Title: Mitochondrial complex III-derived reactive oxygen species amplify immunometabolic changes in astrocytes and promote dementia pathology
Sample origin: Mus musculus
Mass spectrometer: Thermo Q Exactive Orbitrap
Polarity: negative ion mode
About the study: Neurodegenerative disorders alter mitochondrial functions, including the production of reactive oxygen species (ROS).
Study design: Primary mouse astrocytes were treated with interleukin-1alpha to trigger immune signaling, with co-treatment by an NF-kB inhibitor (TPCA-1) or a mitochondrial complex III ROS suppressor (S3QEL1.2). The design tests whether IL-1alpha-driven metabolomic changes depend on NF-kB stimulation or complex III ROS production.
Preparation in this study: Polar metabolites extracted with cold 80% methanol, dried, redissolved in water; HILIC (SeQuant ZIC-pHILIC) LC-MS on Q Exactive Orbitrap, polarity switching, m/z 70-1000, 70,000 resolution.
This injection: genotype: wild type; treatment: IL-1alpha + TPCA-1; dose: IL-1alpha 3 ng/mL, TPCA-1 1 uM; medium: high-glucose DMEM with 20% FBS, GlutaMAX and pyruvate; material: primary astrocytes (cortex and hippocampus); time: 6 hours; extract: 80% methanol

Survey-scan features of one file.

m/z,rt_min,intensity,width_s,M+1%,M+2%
205.083,9.42,3.5e4,6,-,-
172.958,9.44,2.4e5,28,-,-
272.062,9.44,1.3e5,19,-,-
208.934,9.44,9.7e4,27,-,-
146.966,9.44,8.6e4,37,-,-
383.114,9.44,4.7e4,11,-,-
232.979,9.44,3.8e4,25,-,-
154.947,9.44,3.2e4,19,-,-
366.033,9.46,7.9e4,35,-,-
235.953,9.46,5.8e4,22,-,-
447.034,9.48,1.6e5,34,-,-
455.097,9.48,5.4e4,21,-,-
156.005,9.48,3.6e4,47,-,-
194.906,9.50,2.1e5,29,-,-
170.997,9.50,1.7e5,25,-,-
239.060,9.50,6.7e4,14,-,-
210.931,9.50,4.0e4,29,-,-
246.981,9.50,3.3e4,33,-,-
245.043,9.52,2.4e5,26,-,-
247.040,9.52,8.2e4,21,-,-
118.969,9.52,5.5e4,19,-,-
141.012,9.52,4.7e4,35,-,-
175.072,9.55,8.0e4,16,-,-
116.972,9.57,1.8e5,38,-,-
260.963,9.57,8.7e4,30,-,-
365.019,9.57,6.3e4,14,-,-
387.026,9.57,5.3e4,19,-,-
178.960,9.57,3.7e4,33,-,-
114.934,9.57,3.4e4,30,-,-
365.031,9.59,3.9e5,36,-,-
368.124,9.59,1.8e5,15,-,-
258.983,9.59,1.1e5,48,-,-
252.066,9.59,1.0e5,12,-,-
223.007,9.59,9.9e4,12,-,-
246.041,9.59,5.5e4,10,-,-
441.026,9.59,5.0e4,10,-,-
260.975,9.59,4.7e4,14,-,-
263.012,9.59,4.2e4,34,-,-
447.021,9.59,4.2e4,9,-,-
232.094,9.59,3.8e4,12,-,-
320.996,9.59,3.4e4,11,-,-
403.070,9.61,2.1e5,14,20,-
305.023,9.61,1.5e5,23,-,-
463.078,9.61,8.0e4,10,-,-
305.010,9.61,6.5e4,10,-,-
302.072,9.61,5.5e4,25,-,-
342.966,9.61,5.1e4,18,-,-
238.994,9.61,4.3e4,10,-,-
285.033,9.61,4.3e4,71,-,-
135.945,9.61,3.8e4,31,-,-
136.048,9.61,3.5e4,55,-,-
223.020,9.63,4.2e5,21,11,-
156.991,9.63,2.7e5,274,-,-
178.973,9.63,2.4e5,15,-,-
343.049,9.63,2.1e5,12,-,-
403.057,9.63,1.9e5,12,37,29
425.052,9.63,1.4e5,11,29,-
153.017,9.63,1.2e5,15,-,-
278.981,9.63,1.2e5,11,-,-
196.028,9.63,9.1e4,9,-,-
117.929,9.63,8.4e4,16,-,-
359.023,9.63,7.6e4,11,-,-
231.036,9.63,7.3e4,19,-,-
238.981,9.63,7.1e4,40,-,-
171.027,9.63,6.6e4,16,-,-
381.005,9.63,6.6e4,34,-,-
397.115,9.63,6.1e4,11,-,-
215.050,9.63,5.0e4,19,-,-
359.036,9.63,4.9e4,11,-,-
361.007,9.63,4.3e4,12,-,-
352.104,9.63,3.5e4,23,-,-
261.058,9.65,2.2e5,13,-,-
171.015,9.65,9.6e4,15,-,-
299.002,9.65,6.8e4,26,-,-
403.083,9.65,5.8e4,9,-,-
485.060,9.65,5.3e4,10,-,-
337.054,9.65,3.7e4,11,-,-
321.080,9.67,2.4e5,15,14,-
275.054,9.67,2.0e5,11,-,-
201.038,9.67,1.3e5,16,-,-
427.125,9.67,9.6e4,11,-,-
276.039,9.67,8.2e4,8,-,-
277.050,9.67,6.9e4,10,-,-
85.014,9.67,5.0e4,17,-,-
124.007,9.67,4.3e4,18,-,-
178.044,9.67,3.7e4,10,-,-
155.021,9.67,3.4e4,24,-,-
463.093,9.69,3.7e5,17,20,-
179.047,9.69,2.7e5,8,-,-
344.101,9.69,2.6e5,12,-,-
480.123,9.69,1.4e5,8,-,-
215.019,9.69,1.2e5,14,-,-
462.096,9.69,1.1e5,11,-,-
307.084,9.69,8.5e4,16,-,-
192.033,9.69,7.7e4,16,-,-
326.145,9.69,6.9e4,11,-,-
208.065,9.69,5.1e4,11,-,-
622.133,9.69,4.5e4,6,-,-
116.043,9.69,3.9e4,14,-,-
215.056,9.69,3.7e4,15,-,-
165.019,9.69,3.7e4,24,-,-
164.038,9.71,2.1e5,20,-,-
540.131,9.71,1.0e5,8,32,-
179.044,9.71,1.0e5,20,-,-
217.018,9.71,1.0e5,21,-,-
217.021,9.71,9.5e4,8,-,-
454.240,9.71,9.4e4,13,-,-
480.108,9.71,8.5e4,7,-,-
360.130,9.71,7.8e4,17,-,-
119.030,9.71,7.5e4,7,-,-
374.074,9.71,6.8e4,9,-,-
660.171,9.71,6.7e4,5,-,-
215.116,9.71,6.3e4,7,-,-
239.140,9.71,5.9e4,34,-,-
215.016,9.71,4.6e4,13,-,-
243.048,9.71,4.2e4,16,-,-
342.086,9.71,3.8e4,10,-,-
191.049,9.71,3.4e4,8,-,-
253.009,9.73,2.7e5,18,-,-
274.177,9.73,1.7e5,12,-,-
211.039,9.73,1.6e5,11,-,-
282.033,9.73,1.6e5,18,-,-
187.097,9.73,1.5e5,17,-,-
348.087,9.73,1.2e5,11,-,-
146.082,9.73,9.7e4,14,-,-
338.098,9.73,7.2e4,20,-,-
293.068,9.73,7.1e4,7,-,-
88.012,9.73,5.9e4,19,-,-
436.075,9.73,5.6e4,7,-,-
329.109,9.73,5.0e4,13,-,-
400.098,9.73,4.7e4,9,-,-
173.093,9.73,4.5e4,9,-,-
361.124,9.73,4.1e4,11,-,-
157.014,9.73,4.0e4,16,-,-
153.019,9.73,3.5e4,23,-,-
408.161,9.73,3.4e4,8,-,-
285.082,9.75,3.3e5,9,-,-
132.066,9.75,1.2e5,18,-,-
139.017,9.75,5.9e4,23,-,-
123.902,9.75,5.5e4,39,-,-
345.105,9.75,4.2e4,11,-,-
498.185,9.75,4.0e4,8,-,-
284.125,9.75,3.8e4,7,-,-
211.083,9.77,3.9e5,22,-,-
202.029,9.77,1.4e5,8,-,-
397.182,9.77,9.4e4,11,-,-
414.093,9.77,7.7e4,9,-,-
370.112,9.77,7.3e4,17,-,-
835.277,9.77,7.2e4,11,-,-
222.044,9.77,6.2e4,7,-,-
173.056,9.77,5.9e4,17,-,-
178.992,9.77,5.7e4,26,-,-
157.062,9.77,4.8e4,11,-,-
143.046,9.77,4.7e4,11,-,-
348.141,9.77,4.7e4,7,-,-
180.055,9.77,4.5e4,11,-,-
203.103,9.79,3.3e5,11,-,-
655.221,9.79,1.9e5,15,-,-
832.298,9.79,1.2e5,12,-,-
381.187,9.79,9.4e4,14,-,-
383.167,9.79,9.2e4,8,-,-
912.320,9.79,8.0e4,12,-,-
91.778,9.79,5.2e4,34,-,-
325.125,9.79,5.1e4,20,-,-
273.120,9.79,4.8e4,8,-,-
145.098,9.79,4.1e4,13,-,-
137.986,9.81,3.5e5,60,-,-
135.045,9.81,3.5e5,14,-,-
830.321,9.81,3.1e5,13,35,-
179.064,9.81,2.7e5,35,-,-
179.062,9.81,2.3e5,17,-,-
319.090,9.81,2.1e5,18,-,-
217.119,9.81,1.7e5,12,-,-
107.035,9.81,1.3e5,21,-,-
119.039,9.81,8.7e4,24,-,-
715.230,9.81,7.9e4,8,-,-
256.095,9.81,6.9e4,6,-,-
385.115,9.81,6.5e4,14,-,-
182.063,9.81,4.7e4,8,-,-
122.025,9.83,3.8e5,58,7,-
179.048,9.83,3.5e5,11,-,-
318.095,9.83,2.9e5,14,12,-
341.120,9.83,1.7e5,8,-,-
328.116,9.83,1.6e5,19,-,-
308.073,9.83,7.9e4,11,-,-
140.010,9.83,6.0e4,7,-,-
133.052,9.83,5.8e4,19,-,-
168.043,9.83,5.6e4,8,-,-
325.161,9.83,5.3e4,7,-,-
204.056,9.83,4.6e4,8,-,-
417.187,9.85,1.6e5,18,-,-
428.108,9.85,1.4e5,9,-,-
220.082,9.85,9.2e4,13,-,-
349.161,9.85,8.2e4,20,-,-
169.098,9.85,8.0e4,17,-,-
437.161,9.85,7.5e4,14,-,-
376.137,9.85,6.4e4,12,-,-
611.174,9.85,6.2e4,7,-,-
103.029,9.85,4.4e4,20,-,-
171.006,9.87,3.9e5,16,-,-
161.056,9.87,3.6e5,9,-,-
141.980,9.87,1.4e5,14,-,-
269.087,9.87,1.3e5,36,-,-
239.114,9.87,1.3e5,15,-,-
387.153,9.87,1.2e5,13,-,-
79.031,9.87,1.1e5,12,-,-
212.054,9.87,9.4e4,16,-,-
197.022,9.87,9.1e4,13,-,-
171.041,9.87,8.2e4,13,-,-
369.151,9.87,8.0e4,8,-,-
78.958,9.87,6.2e4,9,-,-
145.039,9.87,6.1e4,11,-,-
371.118,9.87,5.9e4,12,-,-
190.072,9.87,5.7e4,8,-,-
131.071,9.87,5.7e4,12,-,-
247.093,9.87,5.6e4,7,-,-
243.076,9.87,5.0e4,8,-,-
114.936,9.87,4.6e4,47,-,-
644.267,9.89,2.8e5,12,29,-
267.072,9.89,1.3e5,14,-,-
901.369,9.89,1.2e5,9,34,-
824.330,9.89,9.6e4,8,-,-
283.068,9.89,8.1e4,15,-,-
407.166,9.89,7.8e4,19,-,-
179.070,9.89,7.6e4,13,-,-
179.014,9.89,7.3e4,9,-,-
284.098,9.89,5.4e4,16,-,-
755.287,9.89,5.1e4,12,-,-
171.139,9.89,5.1e4,33,-,-
74.025,9.91,3.0e5,5,-,-
126.031,9.91,1.3e5,25,-,-
122.072,9.91,1.1e5,12,-,-
272.073,9.91,1.1e5,7,-,-
86.033,9.91,7.5e4,9,-,-
283.102,9.91,5.4e4,9,-,-
119.025,9.91,4.6e4,13,-,-
101.026,9.91,3.5e4,9,-,-
469.168,9.92,1.9e5,12,-,-
346.126,9.92,1.7e5,18,-,-
162.041,9.92,1.4e5,13,-,-
442.167,9.92,1.1e5,5,-,-
209.066,9.92,9.1e4,16,-,-
726.267,9.92,8.0e4,8,-,-
232.093,9.92,6.3e4,7,-,-
401.075,9.92,5.7e4,22,-,-
188.067,9.92,5.6e4,5,-,-
168.030,9.92,5.6e4,14,-,-
397.115,9.92,5.1e4,8,-,-
152.045,9.92,3.2e4,9,-,-
283.113,9.94,3.8e5,8,-,-
245.114,9.94,3.5e5,14,16,-
207.051,9.94,1.5e5,26,-,-
166.062,9.94,9.0e4,11,-,-
112.051,9.94,8.9e4,12,-,-
126.028,9.94,7.8e4,21,-,-
179.035,9.94,7.0e4,36,-,-
299.099,9.94,6.9e4,7,-,-
154.026,9.94,6.1e4,20,-,-
233.154,9.94,5.9e4,108,-,-
330.140,9.96,1.8e5,11,-,-
342.119,9.96,1.5e5,14,20,-
163.050,9.96,9.7e4,20,-,-
328.125,9.96,9.3e4,8,-,-
247.059,9.96,7.7e4,12,-,-
323.064,9.96,5.1e4,5,-,-
399.132,9.98,1.1e5,5,-,-
540.215,9.98,7.3e4,5,-,-
173.082,9.98,6.5e4,15,-,-
135.024,10.00,2.8e5,7,-,-
457.156,10.00,1.5e5,9,-,-
517.164,10.00,1.4e5,11,-,-
259.004,10.00,1.3e5,8,-,-
72.993,10.00,1.1e5,27,-,-
81.034,10.00,1.0e5,31,-,-
156.912,10.00,9.9e4,15,-,-
118.041,10.00,9.8e4,14,-,-
390.147,10.00,9.2e4,5,-,-
297.977,10.00,8.8e4,13,-,-
134.988,10.00,6.8e4,9,-,-
858.924,10.00,4.2e4,13,-,-
118.063,10.00,3.5e4,6,-,-
354.072,10.02,2.3e5,25,-,-
298.136,10.02,2.2e5,16,-,-
430.156,10.02,2.0e5,19,-,-
345.142,10.02,1.6e5,11,-,-
202.029,10.02,1.2e5,14,-,-
290.088,10.02,1.1e5,18,-,-
366.151,10.02,8.3e4,9,-,-
164.035,10.02,8.3e4,13,-,-
426.159,10.02,7.5e4,5,-,-
298.249,10.02,7.4e4,14,-,-
118.037,10.02,6.7e4,13,-,-
200.067,10.02,6.4e4,11,-,-
226.065,10.02,4.0e4,11,-,-
100.040,10.02,3.9e4,13,-,-
291.027,10.02,3.4e4,23,-,-
259.091,10.04,4.3e5,9,-,-
118.056,10.04,3.2e5,13,-,-
118.084,10.04,1.8e5,15,-,-
549.173,10.04,1.4e5,36,-,-
89.021,10.04,1.2e5,22,-,-
262.060,10.04,9.8e4,16,-,-
119.030,10.04,8.9e4,40,-,-
138.031,10.04,7.7e4,9,-,-
162.077,10.06,3.8e5,15,-,-
635.254,10.06,2.6e5,11,41,-
200.041,10.06,2.5e5,18,-,-
74.530,10.06,1.8e5,16,-,-
154.051,10.06,1.7e5,15,-,-
202.083,10.06,1.6e5,11,-,-
486.163,10.06,1.3e5,11,-,-
414.147,10.06,1.1e5,11,-,-
216.027,10.06,9.2e4,16,-,-
460.140,10.06,4.0e4,9,-,-
503.143,10.06,3.9e4,6,-,-
237.061,10.06,3.6e4,20,-,-
322.082,10.08,4.0e5,12,-,-
309.131,10.08,3.1e5,11,-,-
147.030,10.08,1.6e5,47,-,-
99.045,10.08,1.5e5,39,-,-
91.028,10.08,1.5e5,38,-,-
216.099,10.08,1.3e5,6,-,-
176.009,10.08,1.1e5,14,-,-
227.103,10.08,1.0e5,18,-,-
136.048,10.08,5.2e4,13,-,-
467.170,10.08,4.2e4,11,-,-
298.091,10.10,1.7e5,9,-,-
87.045,10.10,1.7e5,38,-,-
260.980,10.10,1.2e5,21,-,-
295.089,10.10,1.2e5,6,-,-
365.051,10.10,1.1e5,15,-,-
93.045,10.10,1.0e5,4,-,-
531.202,10.10,8.4e4,7,-,-
289.089,10.10,8.4e4,14,-,-
493.167,10.10,4.6e4,8,-,-
239.140,10.10,3.9e4,7,-,-
225.061,10.12,4.2e5,38,-,-
298.100,10.12,3.8e5,16,-,-
230.052,10.12,3.1e5,16,-,-
137.036,10.12,3.0e5,18,-,-
83.014,10.12,2.9e5,38,-,-
555.202,10.12,2.6e5,12,-,-
355.111,10.12,2.6e5,12,-,-
136.051,10.12,2.3e5,13,-,-
228.064,10.12,2.2e5,22,-,-
170.043,10.12,2.1e5,14,-,-
305.103,10.12,2.1e5,13,-,-
519.191,10.12,1.9e5,7,-,-
276.039,10.12,1.6e5,15,-,-
244.056,10.12,1.4e5,7,-,-
391.121,10.12,5.0e4,7,-,-
259.078,10.12,4.6e4,11,-,-
94.540,10.12,4.4e4,6,-,-
108.057,10.12,3.8e4,12,-,-
95.976,10.14,3.5e5,19,-,-
558.214,10.14,2.0e5,9,24,-
159.030,10.14,1.5e5,32,-,-
154.112,10.14,1.2e5,16,-,-
176.044,10.14,1.2e5,8,-,-
189.077,10.14,1.0e5,19,-,-
188.093,10.14,8.6e4,9,-,-
779.291,10.14,6.8e4,6,-,-
275.065,10.14,4.8e4,8,-,-
110.036,10.14,3.6e4,13,-,-
73.029,10.16,3.9e5,43,-,-
466.167,10.16,3.2e5,14,-,-
152.996,10.16,2.7e5,13,-,-
97.029,10.16,1.5e5,41,-,-
401.102,10.16,1.5e5,15,-,-
274.021,10.16,1.4e5,8,-,-
311.098,10.16,1.4e5,15,-,-
258.982,10.16,1.3e5,19,-,-
282.056,10.16,1.2e5,14,-,-
154.114,10.16,1.1e5,9,-,-
127.003,10.16,1.1e5,11,-,-
380.104,10.16,1.1e5,14,-,-
252.039,10.16,1.1e5,14,-,-
320.092,10.16,9.7e4,11,-,-
579.199,10.16,8.0e4,6,-,-
117.075,10.16,7.5e4,17,-,-
101.020,10.16,6.6e4,16,-,-
179.120,10.16,5.0e4,8,-,-
149.024,10.16,4.5e4,12,-,-
204.026,10.16,3.8e4,17,-,-
86.033,10.16,3.7e4,13,-,-
134.047,10.18,3.9e5,142,-,-
178.972,10.18,2.6e5,13,-,-
236.052,10.18,1.6e5,9,-,-
437.113,10.18,1.4e5,7,-,-
267.072,10.18,1.0e5,11,-,-
103.003,10.18,1.0e5,19,-,-
566.200,10.18,8.0e4,9,-,-
242.985,10.18,6.5e4,18,-,-
268.067,10.18,3.3e4,6,-,-
300.039,10.20,3.9e5,29,-,-
123.009,10.20,1.9e5,38,-,-
342.065,10.20,1.9e5,14,-,-
321.079,10.20,1.9e5,13,-,-
374.112,10.20,1.6e5,9,-,-
140.035,10.20,1.5e5,7,-,-
